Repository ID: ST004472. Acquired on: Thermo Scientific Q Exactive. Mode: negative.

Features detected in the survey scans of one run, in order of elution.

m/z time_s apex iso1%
331.000 901 1.7e5 -
729.975 901 1.6e5 -
720.949 901 1.3e5 -
248.996 901 7.8e4 -
222.983 901 6.8e4 -
432.047 901 6.5e4 -
427.300 901 6.4e4 -
221.154 901 5.4e4 -
364.060 901 5.4e4 -
426.736 901 5.3e4 -
763.461 901 5.1e4 -
545.971 902 4.1e5 50
140.992 902 3.6e5 -
404.003 902 1.8e5 -
845.464 902 1.4e5 -
140.910 902 1.4e5 -
495.005 902 9.1e4 -
662.009 902 6.8e4 -
140.987 903 2.4e5 -
674.979 903 1.6e5 -
140.008 903 1.4e5 -
751.982 903 1.4e5 -
381.009 903 1.3e5 -
592.976 903 1.3e5 -
82.002 903 9.2e4 -
493.491 903 5.9e4 -
141.048 903 2.7e5 -
471.008 903 2.2e5 -
803.961 903 2.1e5 -
425.004 903 1.6e5 -
344.812 903 1.5e5 -
576.972 903 1.5e5 -
636.017 903 7.3e4 -
705.984 903 6.1e4 -
118.969 904 3.7e5 -
124.001 904 3.4e5 -
140.986 904 2.1e5 -
595.491 904 2.0e5 -
82.003 904 2.0e5 -
639.955 904 1.3e5 -
